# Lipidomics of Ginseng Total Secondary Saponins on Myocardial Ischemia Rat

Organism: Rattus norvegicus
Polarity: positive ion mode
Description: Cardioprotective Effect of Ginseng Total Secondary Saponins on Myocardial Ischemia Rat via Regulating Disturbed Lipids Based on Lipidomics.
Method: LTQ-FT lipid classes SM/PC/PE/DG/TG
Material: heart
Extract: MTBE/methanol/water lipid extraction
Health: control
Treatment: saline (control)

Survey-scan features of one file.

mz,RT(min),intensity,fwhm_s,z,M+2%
425.266,8.38,4.4e4,7,-,-
954.583,8.39,2.7e4,7,1,-
904.567,8.39,2.5e4,6,1,-
526.292,8.39,9.0e3,13,-,-
530.324,8.41,4.8e5,6,1,-
1059.642,8.41,2.9e4,6,1,-
1051.672,8.41,1.4e4,6,-,-
480.308,8.43,2.5e5,8,1,-
552.306,8.43,5.9e4,6,-,-
1009.626,8.43,5.1e4,5,1,-
548.371,8.43,4.0e4,6,-,-
959.609,8.43,2.8e4,5,-,-
482.361,8.43,1.4e4,7,-,-
502.290,8.47,3.2e4,8,-,-
438.298,8.49,2.2e4,8,-,-
827.439,8.50,3.0e4,7,1,-
712.244,8.50,1.6e4,9,-,-
440.313,8.50,1.1e4,5,-,-
496.340,8.50,1.1e4,4,-,-
403.233,8.52,6.9e4,9,-,-
712.195,8.52,3.7e4,9,-,-
425.215,8.52,3.0e4,7,-,-
645.211,8.52,2.0e4,9,-,-
506.324,8.54,1.1e4,6,-,-
510.355,8.58,6.8e4,9,1,-
468.309,8.65,6.0e4,8,1,-
704.265,8.65,4.1e4,23,1,-
712.245,8.65,2.2e4,22,-,-
548.371,8.65,2.1e4,6,-,-
451.282,8.65,1.9e4,4,-,-
473.264,8.65,1.4e4,3,-,-
809.620,8.65,1.0e4,9,-,-
532.351,8.65,8.3e3,6,-,-
793.598,8.65,7.6e3,23,-,-
685.234,8.65,7.6e3,16,-,-
620.403,8.69,8.8e3,6,-,-
618.361,8.71,1.1e5,6,1,-
644.207,8.71,5.0e4,32,-,-
814.577,8.71,4.0e4,23,-,-
679.511,8.71,3.8e4,7,1,-
583.324,8.71,2.4e4,7,-,-
713.198,8.71,1.8e4,11,-,-
809.621,8.71,1.0e4,13,-,-
696.538,8.71,9.5e3,11,-,-
601.334,8.73,7.7e4,6,1,-
623.316,8.73,4.4e4,6,1,-
464.313,8.74,1.7e4,6,-,-
645.298,8.74,1.3e4,5,-,-
526.314,8.82,7.4e4,8,1,-
548.296,8.82,1.3e4,7,-,-
556.339,8.82,1.2e4,6,-,-
713.248,8.86,8.8e3,25,-,-
701.493,8.87,4.0e4,25,1,-
815.580,8.87,1.8e4,25,1,-
403.233,8.89,1.1e4,13,1,-
927.661,8.89,9.6e3,25,-,-
792.595,8.99,1.8e4,30,-,-
483.327,9.00,1.8e4,7,-,-
504.306,9.00,1.5e4,6,-,-
428.373,9.00,1.2e4,6,-,-
546.353,9.09,2.2e5,9,1,-
524.384,9.11,1.6e4,9,-,-
524.413,9.11,1.3e4,5,-,-
524.333,9.11,1.1e4,14,-,-
524.371,9.14,2.7e6,9,1,4
1047.735,9.14,2.6e5,5,1,18
1069.718,9.14,3.6e4,5,-,-
562.327,9.14,1.3e4,9,-,-
1005.688,9.19,1.3e5,7,1,20
482.324,9.23,1.6e6,5,1,-
963.641,9.23,4.5e5,6,1,14
985.623,9.23,4.4e4,6,1,-
504.306,9.25,1.0e5,7,1,-
550.386,9.31,4.3e4,8,-,-
644.207,9.32,1.5e4,21,-,-
809.622,9.32,1.5e4,10,-,-
425.214,9.32,1.3e4,26,-,-
509.264,9.32,9.0e3,6,-,-
934.614,9.37,2.4e4,4,1,-
470.324,9.39,1.9e5,6,1,-
453.297,9.39,1.3e5,6,1,-
475.279,9.39,6.0e4,6,1,-
905.587,9.39,5.5e4,6,1,-
508.340,9.39,2.7e4,6,-,-
927.569,9.39,2.5e4,5,1,-
922.614,9.39,1.8e4,4,-,-
497.261,9.39,1.5e4,7,-,-
485.264,9.39,1.1e4,6,-,-
704.264,9.39,8.3e3,15,-,-
442.389,9.43,1.0e4,7,-,-
466.329,9.55,1.2e4,6,-,-
538.387,9.63,3.8e4,8,1,-
496.340,9.73,2.5e4,9,1,-
830.551,9.77,9.9e3,5,-,-
701.493,9.79,1.0e5,9,1,-
814.577,9.79,9.4e4,9,1,9
717.466,9.79,1.1e4,9,-,-
927.661,9.81,1.5e4,8,1,-
461.264,9.85,1.2e4,8,-,-
591.296,9.88,7.9e3,8,-,-
668.449,9.98,9.5e3,6,-,-
425.215,10.00,1.4e4,18,-,-
553.405,10.02,7.5e3,6,-,-
654.331,10.03,4.9e4,6,1,-
439.133,10.03,2.3e4,6,-,-
552.402,10.07,2.5e4,8,-,-
510.355,10.13,2.3e4,9,1,-
470.420,10.23,9.7e3,11,-,-
830.550,10.41,9.2e3,7,-,-
810.624,10.42,1.1e4,6,-,-
927.661,10.44,2.5e4,9,1,-
524.371,10.44,8.8e3,9,-,-
814.577,10.46,1.2e5,9,1,12
702.496,10.50,5.1e4,21,1,-
717.466,10.50,1.1e4,8,-,-
733.453,10.54,1.5e4,5,1,-
490.426,10.58,9.3e3,6,-,-
717.457,10.61,2.0e5,6,1,11
738.387,10.63,2.8e4,6,1,-
524.371,10.63,7.4e3,8,-,-
701.493,10.65,1.5e5,21,-,-
489.295,10.65,6.3e4,7,1,-
467.313,10.65,5.5e4,7,1,-
484.340,10.65,3.1e4,6,-,-
484.436,10.65,1.6e4,7,-,-
505.269,10.65,9.5e3,5,-,-
425.215,10.66,1.6e4,13,-,-
554.176,10.71,2.1e4,6,-,-
724.511,10.71,1.4e4,7,-,-
403.233,10.76,5.0e4,9,1,-
990.546,10.76,1.0e4,3,-,-
482.284,10.77,4.6e4,5,1,-
510.452,10.77,2.2e4,10,-,-
697.541,10.77,8.8e3,15,-,-
679.511,10.79,7.6e4,17,-,-
814.577,10.80,1.2e5,8,1,9
717.467,10.80,8.7e3,8,-,-
942.546,10.83,2.6e5,13,1,17
925.520,10.83,1.4e5,13,1,12
696.537,10.83,2.5e4,8,-,-
447.344,10.83,2.2e4,4,-,-
927.661,10.83,1.9e4,15,-,-
463.318,10.83,1.4e4,7,-,-
545.402,10.83,1.3e4,3,-,-
966.547,10.83,1.2e4,4,-,-
442.389,10.85,5.4e4,8,1,-
947.502,10.85,3.9e4,9,-,-
809.621,10.85,2.1e4,10,1,-
559.418,10.85,7.8e3,6,-,-
792.595,10.87,4.3e4,17,-,-
447.344,10.87,3.0e4,6,-,-
680.514,10.91,3.0e4,16,1,-
948.505,10.91,1.8e4,13,-,-
498.451,10.91,1.7e4,7,-,-
907.509,10.91,1.5e4,10,-,-
969.484,10.91,8.3e3,7,-,-
793.599,10.93,1.7e4,15,-,-
498.452,10.98,2.2e4,5,-,-
524.467,10.98,1.5e4,6,-,-
816.583,10.98,1.2e4,5,-,-
803.543,11.05,2.9e5,7,1,14
798.587,11.05,1.2e5,8,-,-
819.517,11.05,5.3e4,7,1,-
800.594,11.05,1.6e4,7,-,-
429.240,11.08,8.9e4,7,1,-
413.266,11.10,1.7e5,7,1,-
675.676,11.10,1.0e5,4,1,-
454.293,11.10,6.7e4,7,1,-
799.591,11.10,6.5e4,7,-,-
403.233,11.10,3.9e4,12,-,-
447.345,11.10,8.5e3,6,-,-
880.509,11.19,2.2e4,8,1,-
863.484,11.19,1.4e4,7,-,-
404.236,11.19,9.5e3,3,-,-
772.548,11.21,2.1e4,4,-,-
463.378,11.24,4.2e4,5,-,-
930.525,11.27,1.9e4,4,-,-
942.546,11.30,3.0e5,5,1,11
925.519,11.30,1.5e5,5,1,16
947.501,11.30,3.3e4,5,-,-
835.520,11.30,2.7e4,5,-,-
512.467,11.30,1.8e4,14,-,-
680.514,11.35,3.7e4,7,-,-
809.622,11.35,3.0e4,6,1,-
538.482,11.35,2.4e4,4,-,-
473.318,11.38,2.4e4,4,-,-
865.465,11.39,1.7e4,6,-,-
882.525,11.43,6.2e5,18,1,13
865.498,11.43,3.5e5,18,1,14
888.484,11.43,4.3e4,7,-,-
600.506,11.43,1.9e4,6,-,-
441.262,11.43,1.8e4,8,-,-
887.480,11.50,8.4e4,18,-,-
599.503,11.50,4.5e4,10,-,-
810.625,11.50,1.5e4,14,-,-
885.533,11.50,1.4e4,11,-,-
942.546,11.55,2.6e4,9,-,-
801.552,11.59,1.1e5,5,1,-
868.509,11.61,5.7e4,6,1,-
809.622,11.61,3.2e4,18,-,-
851.483,11.61,2.8e4,8,1,-
908.541,11.61,1.8e4,6,-,-
891.514,11.61,1.2e4,6,-,-
829.556,11.62,3.7e4,6,-,-
696.537,11.62,2.6e4,11,-,-
872.556,11.67,1.4e4,6,-,-
701.493,11.69,1.1e5,10,-,-
815.580,11.69,4.9e4,6,-,-
403.232,11.69,2.7e4,7,-,-
928.663,11.69,1.2e4,4,-,-
679.511,11.72,1.2e5,6,1,-
792.595,11.72,7.7e4,12,1,-
848.556,11.72,2.1e4,4,-,-
878.569,11.73,2.4e5,5,1,-
675.542,11.73,9.0e4,5,-,-
865.498,11.75,2.2e5,5,1,25
754.537,11.75,1.9e5,5,1,-
887.480,11.75,1.7e5,5,1,-
429.373,11.75,8.9e4,5,-,-
786.506,11.75,7.2e4,5,-,-
804.553,11.76,1.1e6,6,1,14
826.535,11.76,1.7e5,6,1,-
469.365,11.76,1.1e5,5,-,-
778.537,11.78,3.4e5,5,1,-
814.577,11.78,1.3e5,10,-,-
889.498,11.78,6.0e4,4,-,-
702.496,11.78,3.6e4,13,-,-
927.661,11.78,3.4e4,13,-,-
780.553,11.79,1.2e6,5,1,12
701.558,11.79,9.2e5,5,1,7
802.535,11.79,1.4e5,5,1,16
884.543,11.79,7.6e4,6,-,-
800.580,11.79,6.6e4,5,-,-
723.540,11.79,4.1e4,5,-,-
876.551,11.82,9.3e4,4,-,-
854.568,11.85,8.0e5,5,1,15
754.537,11.88,1.5e5,5,-,-
852.550,11.88,8.6e4,7,-,-
809.622,11.88,2.6e4,8,-,-
793.599,11.88,2.2e4,8,-,-
830.568,11.90,2.0e6,6,1,14
415.284,11.90,5.6e4,7,-,-
788.543,11.91,7.7e4,5,1,-
831.516,11.91,1.2e4,6,-,-
831.608,11.93,1.3e4,5,-,-
762.506,11.94,2.6e4,5,-,-
730.538,11.96,1.6e5,4,1,-
780.553,11.97,9.4e5,5,1,11
876.559,11.97,1.1e5,4,-,-
788.521,11.99,5.4e5,5,1,13
856.586,11.99,4.8e4,4,-,-
756.553,12.02,4.1e5,6,1,-
832.585,12.02,1.3e5,5,1,-
808.575,12.05,5.3e5,5,1,-
806.537,12.05,9.7e4,4,-,-
902.573,12.06,5.2e4,6,-,-
782.568,12.08,5.0e6,5,1,12
804.551,12.09,6.9e4,4,-,-
768.553,12.11,9.7e4,5,-,-
764.544,12.14,6.6e4,4,1,-
806.568,12.15,3.8e6,6,1,-
744.553,12.15,1.4e5,5,1,-
403.284,12.15,1.1e5,6,-,-
809.577,12.15,1.1e5,4,-,-
807.541,12.15,3.4e4,13,-,-
703.574,12.17,1.1e6,6,1,9
740.522,12.18,5.5e5,5,1,11
706.538,12.21,1.6e5,5,-,-
832.584,12.23,8.6e5,5,1,13
729.590,12.23,1.6e5,4,-,-
764.522,12.24,7.1e5,4,1,-
732.553,12.24,3.0e5,4,1,-
782.568,12.29,5.6e6,6,1,12
904.590,12.29,1.8e5,5,1,-
790.537,12.33,1.1e5,5,-,-
758.568,12.36,4.5e6,6,1,10
808.584,12.36,7.6e5,14,1,13
784.584,12.39,4.0e6,6,1,10
740.521,12.41,3.6e5,4,1,-
766.537,12.45,2.9e5,6,1,-
716.522,12.47,6.1e5,5,1,-
796.584,12.47,5.4e5,4,1,14
746.569,12.47,1.1e5,5,-,-
834.599,12.50,3.8e6,5,1,15
768.589,12.50,1.3e5,4,-,-
742.537,12.51,7.4e5,5,1,9
772.584,12.53,5.0e5,5,1,-
734.568,12.57,2.3e6,4,1,9
731.605,12.57,4.8e5,4,1,-
760.584,12.60,3.0e6,6,1,9
836.616,12.60,2.3e5,6,1,-
405.300,12.65,1.5e5,5,2,-
810.599,12.66,5.5e6,6,1,13
792.552,12.66,8.8e5,6,1,13
786.599,12.72,7.4e6,6,1,11
786.536,12.77,3.1e4,4,-,-
634.540,12.78,7.4e5,4,1,-
836.616,12.78,1.9e5,6,1,-
812.616,12.80,6.5e5,6,1,-
748.583,12.80,5.3e4,4,-,-
768.553,12.81,1.5e6,5,1,12
745.621,12.81,5.8e4,4,-,-
806.568,12.81,4.6e4,4,-,-
824.615,12.83,3.8e5,4,1,-
774.600,12.83,2.1e5,5,1,-
720.589,12.83,1.3e5,4,1,-
744.553,12.86,1.4e6,5,1,10
746.605,12.86,1.5e5,6,1,-
771.636,12.86,9.0e4,4,-,-
838.631,12.87,4.7e5,5,1,-
800.615,12.89,4.8e5,5,1,-
794.568,12.89,2.1e5,4,1,-
770.569,12.89,9.2e4,4,-,-
782.569,12.90,1.6e5,5,1,-
762.600,12.93,8.2e5,5,1,10
796.585,12.95,2.0e5,5,1,-
788.513,12.95,2.3e4,4,-,-
788.615,12.98,5.9e6,7,1,11
759.637,12.99,1.3e6,6,1,11
785.652,13.04,8.4e5,5,1,12
814.631,13.04,6.9e5,6,1,11
811.668,13.04,4.1e5,6,1,12
566.551,13.04,1.5e5,4,-,-
758.569,13.04,9.0e4,33,1,-
636.556,13.05,2.7e5,4,1,-
760.584,13.05,1.2e5,7,-,-
548.540,13.05,5.6e4,5,-,-
840.648,13.05,4.7e4,6,-,-
784.585,13.05,4.1e4,12,1,-
792.552,13.05,3.0e4,7,-,-
592.566,13.07,1.0e5,5,-,-
746.569,13.08,4.0e5,5,1,12
776.616,13.08,5.0e4,4,-,-
686.571,13.10,8.7e4,5,-,-
802.631,13.11,2.0e5,5,1,-
772.584,13.11,5.2e4,5,-,-
748.621,13.13,7.3e4,5,-,-
773.652,13.14,5.2e5,5,1,-
723.510,13.16,1.0e5,6,-,-
680.479,13.17,1.2e6,7,1,13
663.453,13.19,5.7e5,7,1,6
799.668,13.19,3.7e5,6,1,11
662.571,13.23,1.4e6,5,1,12
683.500,13.23,2.1e5,5,1,-
667.527,13.23,1.8e5,5,1,-
645.544,13.23,6.1e4,4,-,-
761.588,13.23,4.3e4,11,-,-
680.516,13.23,3.0e4,9,-,-
790.631,13.25,1.1e5,5,1,-
864.625,13.25,5.3e4,5,-,-
793.556,13.25,2.1e4,6,-,-
816.647,13.26,1.7e5,5,1,-
946.719,13.26,9.4e4,5,1,-
866.663,13.26,3.0e4,5,-,-
612.556,13.28,8.7e4,4,-,-
972.735,13.28,3.1e4,5,-,-
892.679,13.28,3.0e4,6,-,-
638.571,13.31,1.8e5,5,1,-
787.667,13.32,2.3e6,5,1,11
813.683,13.32,1.5e6,7,1,12
809.650,13.32,1.0e5,5,1,-
835.666,13.32,5.7e4,8,-,-
842.662,13.32,5.5e4,5,-,-
868.678,13.32,5.3e4,5,-,-
659.501,13.32,4.8e4,5,-,-
406.842,13.34,3.4e4,5,-,-
806.569,13.35,3.6e4,14,-,-
594.582,13.37,1.6e5,5,1,-
576.571,13.38,5.1e4,5,-,-
646.613,13.40,1.0e5,5,1,-
814.651,13.40,1.7e4,5,-,-
620.597,13.41,1.6e5,5,1,-
960.734,13.41,5.2e4,4,-,-
602.587,13.41,4.3e4,4,-,-
793.599,13.41,3.9e4,5,-,-
827.699,13.47,5.3e4,7,-,-
793.555,13.47,1.8e4,39,-,-
654.566,13.49,2.3e4,5,-,-
801.683,13.50,8.7e5,5,1,14
680.582,13.50,1.2e5,5,1,-
823.665,13.50,1.1e5,5,1,-
400.842,13.50,2.5e4,4,-,-
828.702,13.52,2.6e4,6,-,-
706.597,13.53,6.1e4,4,-,-
608.597,13.53,4.4e4,5,-,-
620.561,13.55,5.1e4,5,-,-
744.592,13.58,6.5e5,5,1,16
727.565,13.58,1.1e5,5,1,-
765.521,13.58,8.2e4,5,1,-
749.547,13.58,7.3e4,5,1,-
616.603,13.58,2.8e4,4,-,-
818.663,13.58,1.6e4,7,-,-
634.613,13.59,1.4e5,5,1,-
974.750,13.59,1.2e5,5,1,-
844.678,13.59,3.2e4,5,-,-
792.553,13.59,3.2e4,28,-,-
656.595,13.59,3.2e4,4,-,-
745.555,13.59,1.6e4,7,-,-
769.556,13.61,1.5e4,20,-,-
815.698,13.67,2.4e6,5,1,13
